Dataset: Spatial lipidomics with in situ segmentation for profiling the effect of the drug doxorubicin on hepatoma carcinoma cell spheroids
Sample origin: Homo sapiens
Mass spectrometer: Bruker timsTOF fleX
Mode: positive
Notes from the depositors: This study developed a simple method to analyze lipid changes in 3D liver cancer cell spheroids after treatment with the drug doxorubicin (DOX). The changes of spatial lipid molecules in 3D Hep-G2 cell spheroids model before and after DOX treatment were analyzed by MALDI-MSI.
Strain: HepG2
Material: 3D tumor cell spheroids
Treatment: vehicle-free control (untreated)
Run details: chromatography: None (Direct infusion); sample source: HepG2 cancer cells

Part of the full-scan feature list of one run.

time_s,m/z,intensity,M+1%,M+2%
736,783.561,4.0e3,68,-
736,273.036,1.5e4,19,3
736,788.605,4.3e3,42,12
737,361.968,3.6e3,36,-
737,706.529,9.0e3,44,-
737,734.559,7.1e3,42,12
737,782.558,8.5e3,-,-
737,728.511,5.4e3,41,-
737,756.542,4.9e3,45,-
738,283.066,3.5e3,12,-
739,273.036,1.0e4,-,-
739,311.240,3.9e3,18,-
739,273.036,1.0e4,20,-
739,395.111,8.2e3,17,-
739,283.066,4.6e3,13,-
739,261.084,4.2e3,15,7
741,283.065,3.5e3,-,-
741,261.084,5.4e3,12,-
742,496.716,5.9e3,-,-
742,382.821,5.1e3,-,-
742,361.968,7.5e3,36,8
742,357.973,6.8e3,21,10
742,247.085,4.5e3,15,-
742,375.984,4.2e3,31,7
742,333.015,3.9e3,20,-
743,395.111,1.3e4,15,-
743,283.057,5.0e3,25,-
744,760.576,1.7e4,-,-
744,732.545,1.0e4,44,-
744,786.591,6.7e3,48,-
744,758.560,4.7e3,47,-
744,788.604,4.3e3,42,-
744,808.573,4.0e3,51,-
745,728.511,4.4e3,50,-
745,756.542,4.1e3,39,-
745,706.530,1.0e4,36,-
745,734.560,7.9e3,36,-
745,273.036,1.8e4,17,2
746,783.561,3.9e3,-,-
746,273.036,1.2e4,15,-
746,760.576,1.6e4,45,-
746,782.558,8.5e3,-,-
746,786.591,6.8e3,52,-
746,758.560,5.0e3,49,-
746,754.527,4.5e3,-,-
746,808.573,4.5e3,-,-
747,395.111,1.1e4,-,-
747,283.066,6.9e3,11,7
747,261.084,4.9e3,-,-
749,184.070,1.9e4,5,1
750,273.036,2.0e4,16,2
750,361.968,5.0e3,29,6
750,382.821,1.7e4,-,-
750,457.014,4.6e3,-,-
750,367.106,3.7e3,17,-
750,283.058,6.0e3,28,-
751,395.111,1.3e4,16,3
752,760.576,1.8e4,46,-
752,732.545,1.2e4,45,-
752,786.591,8.7e3,47,-
752,758.560,5.8e3,41,-
752,788.605,4.0e3,44,14
752,273.036,1.1e4,17,-
752,273.036,1.5e4,16,-
752,706.529,8.0e3,-,-
752,734.560,5.5e3,-,-
752,782.557,8.7e3,-,-
752,395.111,5.5e3,16,-
752,754.526,4.7e3,44,-
752,728.511,4.4e3,-,-
752,756.541,3.7e3,44,-
754,273.036,1.4e4,15,-
754,786.591,5.4e3,-,-
754,361.968,4.1e3,38,-
754,758.560,4.1e3,-,-
754,783.561,3.5e3,-,-
754,382.821,1.9e4,8,-
754,381.813,1.1e4,-,-
754,495.708,9.5e3,-,-
754,246.806,7.9e3,-,-
754,364.811,5.3e3,-,-
754,457.014,4.9e3,-,-
754,494.716,3.8e3,-,-
754,808.573,3.6e3,49,-
755,361.968,3.5e3,-,-
755,273.036,1.7e4,16,-
755,311.240,3.6e3,21,-
755,283.065,6.1e3,-,-
757,184.070,1.5e4,-,-
757,760.575,4.2e3,-,-
757,333.014,3.5e3,18,-
757,261.084,5.0e3,-,-
758,361.967,4.0e3,-,-
758,732.545,3.8e3,-,-
758,395.111,1.4e4,16,-
758,283.058,7.8e3,-,-
758,457.014,6.6e3,-,-
758,301.067,4.7e3,-,-
759,808.573,3.7e3,40,-
759,786.591,5.7e3,47,-
759,273.036,1.6e4,14,-
760,361.967,4.6e3,38,6
760,247.085,3.6e3,15,-
760,706.529,8.0e3,39,10
760,728.511,3.6e3,-,-
761,734.559,5.3e3,-,-
761,273.036,1.7e4,17,-
761,760.575,1.5e4,48,17
761,732.545,9.9e3,47,-
761,786.591,6.4e3,50,-
761,361.967,4.9e3,38,-
761,788.605,3.7e3,-,-
761,433.233,3.6e3,34,-
762,758.560,5.0e3,38,-
762,754.526,4.1e3,-,-
762,782.557,6.7e3,49,-
763,273.036,1.0e4,-,-
763,760.575,9.6e3,48,-
763,732.545,7.6e3,43,27
763,786.591,5.0e3,47,-
763,184.070,1.9e4,7,-
764,395.111,8.4e3,14,4
764,706.529,4.2e3,36,-
765,184.070,1.7e4,5,-
765,760.575,5.5e3,37,-
765,732.545,4.4e3,49,-
765,361.967,4.3e3,-,-
765,239.103,4.0e3,9,8
765,433.233,3.6e3,31,-
765,457.014,3.9e3,-,-
766,395.111,1.3e4,-,-
766,395.111,1.4e4,16,5
766,261.084,4.7e3,15,-
766,457.014,4.9e3,-,-
766,283.064,4.3e3,-,-
767,273.036,1.0e4,15,-
767,760.576,1.8e4,44,-
767,732.545,1.2e4,46,-
767,786.591,8.4e3,44,-
767,754.526,6.5e3,42,-
767,758.560,5.9e3,40,-
767,808.573,5.0e3,51,-
767,788.605,4.6e3,-,-
767,783.561,4.4e3,-,-
767,273.036,1.6e4,18,-
767,361.967,4.3e3,35,8
768,734.559,7.0e3,41,8
768,706.529,9.6e3,40,-
768,728.511,4.3e3,45,-
768,395.111,8.9e3,-,-
768,283.066,4.0e3,14,-
768,361.968,3.8e3,38,-
769,756.541,3.9e3,-,-
769,457.014,3.6e3,-,-
769,782.558,1.1e4,-,-
770,457.014,5.6e3,-,-
770,273.036,1.3e4,18,-
770,283.066,5.1e3,17,-
771,457.014,3.9e3,-,-
771,732.545,7.1e3,48,-
771,758.560,3.7e3,42,-
771,283.057,8.3e3,23,-
771,395.111,9.6e3,-,-
771,261.084,4.7e3,-,-
772,273.036,1.5e4,-,-
773,184.070,1.2e4,-,-
773,457.014,5.4e3,-,-
773,760.575,4.6e3,-,-
773,732.545,4.3e3,-,-
773,433.233,4.5e3,28,-
773,361.967,4.3e3,31,-
773,395.111,1.2e4,13,3
773,261.084,4.6e3,-,-
774,283.057,6.6e3,25,-
775,273.036,1.2e4,16,3
775,381.813,1.2e4,-,-
775,457.014,6.3e3,-,-
775,783.561,4.7e3,-,-
776,782.557,9.3e3,-,-
776,754.526,6.1e3,37,-
776,728.511,5.2e3,38,-
776,756.541,3.8e3,46,-
776,706.529,9.8e3,41,10
776,273.036,1.5e4,14,-
776,283.066,3.7e3,10,7
776,788.605,4.2e3,40,13
776,760.575,1.7e4,44,15
776,273.036,1.2e4,15,3
776,732.544,1.1e4,47,-
776,786.590,6.5e3,-,-
776,734.559,5.7e3,42,11
776,758.559,5.3e3,46,-
776,361.967,3.6e3,38,-
777,787.594,3.6e3,-,-
778,273.036,1.5e4,15,-
778,311.240,3.6e3,21,-
778,283.065,4.1e3,-,-
779,273.036,7.5e3,-,-
780,273.036,1.8e4,18,-
780,184.070,1.3e4,-,-
